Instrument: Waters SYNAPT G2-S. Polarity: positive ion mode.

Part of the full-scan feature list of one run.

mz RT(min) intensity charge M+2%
391.135 6.84 1.1e4 - -
337.251 6.84 1.1e4 - -
589.297 6.84 9.6e3 - -
453.209 6.84 7.0e3 - -
217.158 6.84 4.1e3 - -
358.258 6.90 9.6e4 1 -
357.278 6.90 1.7e4 1 -
165.091 6.90 1.3e4 - -
319.190 6.90 1.2e4 - -
591.312 6.90 9.7e3 1 -
326.233 6.90 8.6e3 - -
412.283 6.90 6.9e3 - -
453.172 6.90 6.7e3 - -
237.148 6.90 6.4e3 - -
301.179 6.90 5.6e3 - -
495.220 6.90 4.9e3 - -
119.086 6.90 2.7e3 - -
321.169 6.90 2.5e3 - -
487.229 6.90 2.5e3 - -
353.193 6.90 2.5e3 - -
147.117 6.90 2.4e3 - -
161.133 6.98 1.1e4 - -
137.133 6.98 9.9e3 - -
257.226 6.98 8.1e3 - -
382.258 6.98 7.3e3 - -
441.208 6.98 5.3e3 - -
437.175 6.98 5.0e3 - -
283.241 6.98 2.5e3 - -
209.117 7.04 1.4e5 - -
415.193 7.04 8.2e4 - -
414.299 7.04 2.1e4 1 -
261.109 7.04 1.4e4 - -
251.127 7.04 1.1e4 - -
533.233 7.04 5.6e3 - -
485.235 7.04 5.2e3 - -
651.369 7.04 5.1e3 - -
511.249 7.04 2.9e3 - -
255.211 7.12 3.1e4 - -
340.248 7.12 2.7e4 - -
328.248 7.12 1.9e4 - -
489.245 7.12 1.6e4 - -
273.221 7.12 9.8e3 - -
393.151 7.12 8.5e3 - -
413.177 7.12 8.4e3 - -
353.247 7.12 8.0e3 - -
371.257 7.12 3.2e3 - -
631.342 7.12 2.9e3 - -
609.362 7.12 2.8e3 - -
389.268 7.12 2.7e3 - -
330.263 7.18 5.2e3 - -
163.148 7.18 3.7e3 - -
204.087 7.18 3.2e3 - -
470.287 7.32 2.3e4 - -
437.213 7.32 4.0e3 - -
523.286 7.32 2.7e3 - -
342.263 7.38 1.6e4 1 -
513.266 7.38 9.6e3 - -
443.224 7.38 6.3e3 - -
240.232 7.45 6.4e3 - -
359.182 7.45 3.9e3 - -
271.187 7.45 2.8e3 - -
288.289 7.51 8.3e4 - -
416.315 7.51 2.3e4 - -
209.118 7.71 8.2e4 - -
242.284 7.92 1.4e4 - -
258.279 8.06 8.8e3 - -
337.236 8.06 3.5e3 - -
337.105 8.11 9.0e3 - -
115.965 8.11 3.6e3 - -
359.240 8.25 4.5e4 - -
375.213 8.25 4.3e3 - -
139.988 8.31 8.0e3 - -
141.984 8.31 3.6e3 - -
241.177 8.31 3.1e3 - -
332.331 8.38 4.2e4 - -
100.957 8.52 4.7e3 - -
365.135 8.72 4.8e4 - -
124.965 8.72 2.5e3 - -
335.125 8.77 6.0e4 - -
595.349 8.77 2.4e4 3 -
623.378 8.77 2.3e4 - -
654.381 8.77 1.7e4 - -
585.995 8.77 7.1e3 - -
579.351 8.77 6.4e3 3 -
614.360 8.77 5.1e3 - -
749.445 8.86 7.2e4 2 -
522.303 8.86 5.8e4 - -
727.432 8.86 5.3e4 - -
551.654 8.86 3.1e4 - -
542.302 8.86 2.7e4 - -
556.643 8.86 2.3e4 - -
565.994 8.86 1.6e4 3 -
551.987 8.86 1.5e4 - -
491.301 8.86 5.3e3 - -
544.325 8.86 4.6e3 - -
596.352 8.86 4.1e3 - -
664.364 8.86 3.5e3 - -
133.087 8.86 2.5e3 - -
661.393 8.91 1.0e5 - -
647.367 8.91 4.6e4 - -
617.367 8.91 4.4e4 1 -
691.393 8.91 4.0e4 - -
705.419 8.91 3.5e4 - -
637.404 8.91 2.8e4 - -
702.941 8.91 1.9e4 - -
667.404 8.91 8.3e3 1 -
478.277 8.91 7.9e3 - -
603.340 8.91 7.2e3 - -
658.385 8.91 3.8e3 - -
485.289 9.00 4.2e4 - -
529.315 9.00 3.7e4 - -
573.341 9.00 1.0e4 2 -
581.329 9.00 5.7e3 - -
727.458 9.05 7.2e4 1 10
441.263 9.05 6.1e4 - -
743.432 9.05 2.7e4 1 -
463.778 9.05 1.1e4 - -
712.425 9.05 5.0e3 - -
756.454 9.05 3.0e3 - -
639.407 9.11 3.1e5 1 -
595.381 9.11 2.1e5 - -
683.433 9.11 1.9e5 1 8
655.380 9.11 1.1e5 1 -
634.451 9.11 9.1e4 1 -
611.354 9.11 7.0e4 - -
699.406 9.11 6.9e4 - -
551.354 9.11 5.6e4 1 -
678.477 9.11 5.5e4 - -
617.425 9.11 1.9e4 - -
722.502 9.11 1.8e4 - -
702.413 9.11 2.7e3 - -
624.374 9.11 2.7e3 - -
507.328 9.19 1.5e4 - -
463.302 9.19 1.4e4 - -
419.276 9.19 1.1e4 - -
375.250 9.19 8.6e3 - -
331.223 9.19 5.3e3 - -
350.266 9.25 1.5e4 - -
297.240 9.33 2.4e4 - -
341.266 9.33 1.1e4 1 -
228.232 9.33 4.7e3 - -
736.517 9.33 4.0e3 - -
473.344 9.39 9.3e3 - -
429.318 9.39 3.7e3 - -
311.126 9.53 4.0e3 - -
399.307 9.53 3.4e3 - -
373.232 9.53 3.0e3 - -
443.334 9.53 2.7e3 1 -
311.256 9.59 5.8e4 1 -
355.282 9.59 2.3e4 1 -
327.229 9.59 4.8e3 - -
371.255 9.59 3.3e3 - -
487.360 9.59 2.4e3 - -
337.234 9.67 1.6e4 - -
256.263 9.67 4.2e3 - -
591.384 9.67 3.1e3 - -
270.279 9.73 1.1e4 - -
282.279 9.73 9.7e3 - -
282.222 9.73 9.6e3 1 -
170.097 9.73 8.1e3 - -
325.271 9.87 1.2e4 1 -
215.126 9.87 2.5e3 - -
369.296 10.00 1.4e4 - -
413.323 10.00 7.4e3 - -
457.350 10.00 3.3e3 - -
173.079 10.06 4.2e3 - -
427.339 10.28 7.0e3 - -
317.120 10.33 3.1e3 - -
229.141 10.41 4.3e3 - -
217.105 10.41 4.1e3 - -
393.297 10.61 5.1e3 1 -
429.240 10.61 2.9e3 1 -
610.183 10.74 1.3e4 1 47
631.112 10.74 5.3e3 - -
632.112 10.74 3.8e3 1 27
441.296 10.94 2.5e3 1 -
457.270 10.99 3.1e3 1 -
663.453 11.26 2.5e3 - -
279.093 12.27 2.5e3 - -
557.093 12.66 8.6e3 1 47
536.164 12.66 6.3e3 1 -
124.087 13.12 2.3e4 1 -
125.083 13.12 3.1e3 - -
102.128 13.20 7.0e3 - -
165.114 13.20 2.7e3 - -
103.956 13.26 8.6e3 - -
122.925 13.26 8.2e3 - -
226.951 13.26 5.4e3 - -
144.983 13.26 4.9e3 - -
105.954 13.26 3.9e3 - -
128.144 13.26 3.4e3 - -
158.965 13.26 3.3e3 - -
148.087 13.32 2.7e3 - -
194.117 13.32 2.5e3 - -
139.988 13.40 7.3e4 - -
247.166 13.40 1.0e4 - -
230.140 13.40 6.8e3 - -
214.918 13.46 1.2e4 - -
137.964 13.46 8.1e3 - -
109.970 13.46 3.1e3 - -
